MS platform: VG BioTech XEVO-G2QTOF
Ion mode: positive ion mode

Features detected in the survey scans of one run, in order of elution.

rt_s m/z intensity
299 609.344 7.5e2
299 387.272 7.2e2
299 1448.695 6.4e2
300 170.089 7.8e2
300 145.049 7.6e2
300 585.344 1.1e3
300 541.799 7.9e2
300 193.158 5.9e2
300 1144.548 5.6e2
300 109.028 9.1e2
300 992.409 7.3e2
300 1471.730 5.9e2
300 460.312 1.4e3
300 843.442 5.7e2
300 772.400 5.7e2
300 123.080 7.2e2
300 881.390 6.3e2
300 794.351 6.0e2
300 535.226 5.7e2
300 460.317 1.3e3
300 280.637 8.0e2
300 1126.594 5.7e2
300 1274.612 8.6e2
300 464.211 6.9e2
300 1408.645 6.2e2
300 749.375 6.1e2
300 541.805 5.8e2
300 663.373 1.1e3
300 991.394 1.1e3
300 844.313 9.2e2
300 367.123 7.8e2
300 299.162 7.1e2
301 576.306 8.7e2
301 603.355 5.9e2
301 781.370 5.9e2
301 310.225 5.5e2
301 125.096 1.0e3
301 1275.614 8.3e2
301 1029.477 5.7e2
301 1406.652 1.3e3
301 844.301 9.8e2
301 346.251 8.9e2
301 739.355 1.4e3
301 588.272 7.8e2
301 169.051 7.4e2
301 1274.648 6.9e2
301 421.269 7.7e2
301 280.636 6.2e2
301 756.335 1.5e3
301 783.380 7.8e2
301 170.092 5.4e2
301 721.337 1.1e3
301 346.242 8.5e2
301 646.365 8.2e2
301 501.319 5.6e2
301 812.348 5.6e2
301 457.296 1.9e3
301 1406.669 8.8e2
301 1126.521 6.1e2
301 441.193 5.8e2
302 567.236 1.4e3
302 735.311 8.1e2
302 627.299 1.3e3
302 1011.489 9.5e2
302 439.280 9.1e2
302 806.471 1.1e3
302 406.280 1.0e3
302 483.310 8.6e2
302 391.121 5.6e2
302 1029.493 1.6e3
302 421.275 9.2e2
302 723.360 8.6e2
302 568.233 6.0e2
302 175.148 9.7e2
302 844.312 9.2e2
302 735.324 6.4e2
302 207.065 6.1e2
302 826.427 5.8e2
302 1030.498 8.8e2
302 610.287 7.0e2
302 459.229 6.2e2
302 740.355 6.0e2
302 815.314 6.4e2
302 422.197 5.9e2
303 219.172 6.6e2
303 285.219 6.0e2
303 640.283 5.7e2
303 810.350 9.7e2
303 173.133 5.5e2
303 567.236 1.3e3
303 287.238 7.3e2
303 1029.477 7.0e2
303 591.289 8.4e2
303 551.226 7.3e2
303 553.302 5.6e2
303 551.235 8.1e2
303 575.290 6.5e2
303 756.347 5.8e2
303 267.211 5.7e2
303 149.133 8.7e2
303 574.273 7.7e2
303 591.279 6.9e2
303 301.218 6.0e2
304 425.305 7.7e2
304 549.216 6.3e2
304 443.316 5.5e2
304 305.249 9.0e2
304 321.243 6.6e2
304 404.189 8.3e2
304 663.382 5.9e2
304 314.139 1.8e3
304 534.226 1.6e3
304 209.154 9.4e2
304 595.315 8.9e2
304 621.364 1.5e3
304 551.237 7.2e2
304 610.305 1.4e3
304 457.295 9.6e2
304 453.263 7.5e2
304 652.250 7.1e2
304 567.248 6.9e2
304 439.285 6.4e2
304 739.354 1.6e3
304 303.233 1.5e3
304 639.378 8.5e2
304 251.184 6.0e2
304 443.313 5.7e2
304 469.254 6.9e2
304 599.220 6.5e2
304 465.287 5.6e2
305 594.290 1.3e3
305 249.149 8.7e2
305 253.198 7.6e2
305 725.375 1.9e3
305 285.222 1.1e3
305 457.209 5.9e2
305 656.281 8.6e2
305 740.358 7.2e2
305 726.369 5.8e2
305 301.215 7.0e2
305 726.391 6.4e2
306 549.220 1.1e3
306 567.225 9.4e2
306 609.306 7.7e2
306 551.231 7.6e2
306 534.234 6.8e2
306 215.181 6.2e2
306 233.189 6.2e2
306 191.143 1.4e3
306 609.283 8.4e2
306 249.150 1.0e3
306 576.293 6.5e2
306 219.173 1.0e3
306 209.154 6.3e2
306 738.341 1.6e3
306 455.280 5.5e2
306 147.117 6.1e2
306 111.020 6.9e2
306 257.192 5.7e2
307 339.108 1.4e3
307 575.290 1.3e3
307 442.301 7.7e2
307 195.066 6.0e2
307 844.309 1.1e3
307 606.280 9.1e2
307 221.191 7.6e2
307 203.180 1.5e3
307 201.164 1.1e3
307 725.375 7.3e2
307 219.174 8.9e2
307 608.299 8.3e2
307 625.279 7.3e2
307 365.139 6.1e2
308 405.285 1.1e3
308 327.231 5.6e2
308 424.297 8.8e2
308 707.376 1.0e3
308 594.305 7.2e2
308 173.130 7.0e2
308 689.356 9.7e2
308 549.214 8.5e2
308 303.232 7.3e2
308 207.066 1.3e3
308 888.357 1.1e3
308 424.292 9.4e2
308 405.277 1.2e3
308 844.302 1.1e3
309 442.308 9.3e2
309 285.219 7.5e2
309 668.241 5.6e2
309 255.210 8.2e2
309 427.319 6.3e2
309 421.273 7.4e2
309 267.175 5.7e2
309 888.367 1.7e3
309 624.269 5.9e2
309 253.196 5.5e2
309 815.297 1.5e3
309 691.372 9.2e2
309 158.961 9.0e2
